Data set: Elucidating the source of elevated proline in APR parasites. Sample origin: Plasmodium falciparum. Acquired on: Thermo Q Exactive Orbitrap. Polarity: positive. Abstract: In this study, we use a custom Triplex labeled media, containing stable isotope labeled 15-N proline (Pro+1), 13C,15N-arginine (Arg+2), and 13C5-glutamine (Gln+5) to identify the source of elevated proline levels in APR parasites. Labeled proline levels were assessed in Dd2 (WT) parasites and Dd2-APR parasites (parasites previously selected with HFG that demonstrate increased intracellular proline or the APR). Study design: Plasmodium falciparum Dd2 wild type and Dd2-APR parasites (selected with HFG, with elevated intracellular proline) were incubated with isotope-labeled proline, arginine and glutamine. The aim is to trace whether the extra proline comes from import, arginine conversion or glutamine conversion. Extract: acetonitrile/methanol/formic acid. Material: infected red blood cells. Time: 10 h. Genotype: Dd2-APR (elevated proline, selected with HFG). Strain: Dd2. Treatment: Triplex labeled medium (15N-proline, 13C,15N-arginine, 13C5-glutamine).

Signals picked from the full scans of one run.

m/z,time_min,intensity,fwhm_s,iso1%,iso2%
729.592,7.13,1.3e6,3,44,-
100.076,7.13,1.1e7,3,-,-
90.977,7.15,1.2e7,1,-,-
100.076,7.16,9.0e6,1,-,-
703.576,7.16,6.2e6,5,45,-
104.107,7.18,2.0e6,5,6,-
725.558,7.19,2.0e7,5,43,11
228.956,7.19,3.9e6,8,-,-
567.893,7.19,2.6e6,6,-,-
226.952,7.20,3.1e8,9,-,-
90.977,7.20,7.8e7,6,1,-
499.905,7.20,2.7e6,7,40,-
159.968,7.21,2.7e6,8,-,-
236.072,7.21,2.2e6,8,-,-
90.977,7.21,7.6e7,1,1,-
362.927,7.21,6.2e7,8,-,-
634.877,7.21,2.1e7,7,-,-
702.864,7.21,1.7e7,6,12,5
770.852,7.21,7.2e6,6,13,5
723.542,7.21,2.0e6,5,43,-
736.858,7.21,1.9e6,6,-,-
430.914,7.22,6.8e7,8,7,3
498.902,7.22,3.2e7,8,-,-
566.890,7.22,2.6e7,7,-,-
294.939,7.22,1.4e7,8,-,-
185.115,7.22,1.4e6,10,-,-
364.931,7.22,1.3e6,7,-,-
635.880,7.23,2.3e6,6,-,-
158.964,7.23,1.1e8,9,-,-
227.955,7.23,1.1e7,9,-,-
363.930,7.23,3.6e6,8,-,-
227.041,7.23,2.2e6,6,-,-
226.940,7.23,2.2e6,8,-,-
226.917,7.23,1.8e6,1,-,-
226.861,7.24,2.0e6,5,-,-
132.003,7.25,1.3e6,9,-,-
226.915,7.25,1.7e6,5,-,-
711.542,7.26,1.5e6,6,43,12
90.977,7.26,6.1e7,3,0,-
226.988,7.27,1.5e6,2,-,-
697.527,7.29,1.8e6,5,-,-
227.042,7.31,1.2e6,3,-,-
118.086,7.36,1.2e6,2,7,-
162.050,7.37,2.0e6,4,6,-
100.076,7.37,1.1e7,9,-,-
306.076,7.38,2.5e6,4,8,-
170.101,7.38,5.3e6,4,6,1
126.137,7.39,4.0e6,5,6,1
80.131,7.39,2.8e6,5,5,-
80.131,7.40,2.8e6,3,5,-
100.076,7.41,1.1e7,1,-,-
232.918,7.45,1.2e6,3,-,-
164.930,7.46,6.5e6,3,-,-
142.948,7.47,6.1e6,3,-,-
262.907,7.47,2.4e6,2,-,-
382.866,7.47,1.5e6,2,-,-
100.076,7.48,1.2e7,7,-,-
180.904,7.49,3.7e6,2,-,-
158.922,7.50,1.8e6,3,-,-
104.071,7.50,4.1e6,4,5,1
91.058,7.50,2.2e6,2,-,-
87.044,7.50,1.9e6,3,5,-
90.074,7.50,1.8e6,4,-,-
86.060,7.50,1.5e6,4,5,-
196.878,7.51,7.9e6,9,-,-
108.084,7.51,4.8e6,4,-,-
280.840,7.52,1.3e6,6,-,-
174.896,7.53,8.9e6,8,-,-
176.894,7.53,1.4e6,8,-,-
212.852,7.54,2.6e7,6,0,21
206.886,7.54,1.4e7,4,3,22
274.874,7.54,4.8e6,5,4,23
296.814,7.54,2.3e6,4,-,-
190.912,7.54,1.8e6,5,3,16
380.775,7.54,1.8e6,4,-,-
364.801,7.54,1.2e6,5,-,-
122.925,7.54,2.9e7,5,1,15
290.848,7.55,9.6e6,4,3,29
266.945,7.57,1.6e6,3,-,-
261.928,7.57,1.4e6,3,8,23
108.084,7.57,1.4e6,6,-,-
195.978,7.57,1.4e6,4,5,14
228.989,7.57,2.0e6,4,-,-
153.077,7.58,4.6e6,4,-,-
223.973,7.58,1.8e6,3,6,14
148.061,7.59,3.7e6,4,6,-
135.067,7.59,2.2e6,3,-,-
130.050,7.59,2.1e6,3,5,-
562.328,7.63,3.3e6,4,31,9
215.139,7.63,1.5e6,4,11,-
181.962,7.63,1.2e6,4,4,18
132.102,7.64,1.3e6,1,-,-
188.069,7.65,1.3e7,4,6,7
151.116,7.65,2.9e6,5,2,-
150.113,7.66,4.4e7,5,0,1
132.102,7.66,1.5e6,4,8,-
172.095,7.66,4.8e6,8,6,-
123.055,7.68,1.4e6,5,7,-
100.076,7.68,1.2e7,9,-,-
90.091,7.81,3.1e6,4,5,-
182.985,7.83,2.1e6,2,6,14
141.959,7.83,1.2e6,2,-,-
348.071,7.85,3.0e6,8,12,-
346.047,7.85,1.3e6,3,13,-
132.066,7.85,5.4e6,3,6,-
313.108,7.85,3.4e6,4,9,5
330.073,7.85,2.7e6,3,12,7
277.062,7.86,7.6e7,10,9,8
308.091,7.86,1.3e7,4,10,4
299.044,7.86,1.9e6,10,-,-
239.011,7.86,1.8e6,2,8,-
410.411,7.86,1.7e6,3,28,-
370.165,7.86,1.6e6,3,-,-
546.191,7.86,1.9e6,4,-,-
240.105,7.88,2.7e6,5,-,-
477.206,7.89,7.0e7,4,18,8
515.162,7.89,1.5e7,5,18,14
239.106,7.89,4.5e8,5,8,4
737.286,7.89,8.6e6,5,29,18
261.088,7.90,6.4e7,7,8,4
499.187,7.90,3.4e7,5,19,8
133.061,7.90,2.4e6,5,5,-
384.395,7.90,2.3e6,4,-,-
106.086,7.91,2.6e6,4,-,-
239.205,7.92,1.8e6,2,9,-
118.065,7.92,1.2e6,9,-,-
368.186,7.93,1.1e7,4,15,4
283.070,7.93,3.4e6,11,-,-
131.090,7.93,1.9e6,4,-,-
521.170,7.93,1.3e6,9,-,-
84.081,7.93,1.3e6,3,-,-
130.087,7.94,2.9e7,4,-,-
100.076,7.97,1.3e7,11,-,-
469.197,7.97,3.1e6,3,21,4
231.098,7.98,6.4e6,4,10,-
100.076,8.00,1.3e7,1,-,-
483.213,8.00,3.8e6,3,23,-
152.093,8.01,1.2e7,4,-,-
135.067,8.01,1.7e7,4,-,-
130.050,8.01,8.7e6,4,6,1
147.077,8.01,6.1e6,4,6,1
245.114,8.02,1.4e7,4,11,1
100.076,8.02,1.3e7,2,-,-
169.059,8.02,1.2e6,5,-,-
117.074,8.03,2.2e6,1,-,-
174.075,8.03,2.6e6,5,-,-
354.170,8.03,2.2e6,5,-,-
190.049,8.03,1.5e6,6,-,-
267.095,8.04,1.2e6,4,13,-
71.062,8.05,1.2e6,2,7,-
116.071,8.06,9.2e7,4,6,27
117.068,8.06,1.2e7,5,-,-
70.065,8.06,1.8e6,3,9,-
71.062,8.07,1.2e6,2,-,-
160.035,8.07,1.2e6,4,7,29
100.076,8.09,1.3e7,2,-,-
117.074,8.09,3.3e6,2,3,31
203.139,8.12,5.2e6,4,10,-
247.167,8.12,1.4e7,10,13,-
124.087,8.12,6.0e6,11,7,-
104.107,8.13,5.6e6,1,-,-
104.107,8.16,6.3e7,1,7,-
187.108,8.17,3.7e7,4,9,1
190.108,8.17,2.2e6,4,9,-
104.107,8.18,1.2e8,1,4,-
104.107,8.21,2.3e8,3,5,-
118.065,8.21,1.2e6,11,-,-
104.107,8.23,2.1e8,3,5,-
100.076,8.26,1.3e7,3,-,-
218.139,8.28,2.5e6,3,13,-
217.119,8.28,2.5e6,4,12,-
132.077,8.30,1.0e8,4,4,-
154.059,8.30,1.9e6,4,5,-
136.048,8.30,1.7e6,5,5,4
90.055,8.30,1.7e6,3,-,-
139.988,8.30,1.5e6,8,-,-
160.133,8.30,9.4e6,4,-,-
170.033,8.30,1.3e6,8,6,9
184.986,8.34,1.5e6,22,-,-
139.988,8.34,1.4e6,2,-,-
100.076,8.36,1.3e7,9,-,-
139.988,8.48,1.4e6,13,-,-
262.129,8.52,1.6e6,5,-,-
151.036,8.59,1.7e7,6,12,14
110.009,8.59,4.1e6,6,12,14
169.046,8.59,2.5e6,6,4,15
94.045,8.59,1.7e6,5,-,-
123.041,8.59,1.3e6,4,5,16
128.019,8.59,7.2e6,6,-,-
265.016,8.59,1.4e6,4,24,28
242.000,8.59,1.3e6,4,24,28
204.123,8.64,3.2e7,4,10,1
100.076,8.65,1.3e7,9,-,-
262.165,8.69,3.1e6,4,13,2
100.076,8.69,1.2e7,1,-,-
125.987,8.70,1.9e6,1,-,-
147.121,8.73,2.0e6,4,5,-
146.118,8.73,2.7e7,4,0,-
182.986,8.74,4.3e6,5,5,-
141.959,8.74,2.6e6,4,4,-
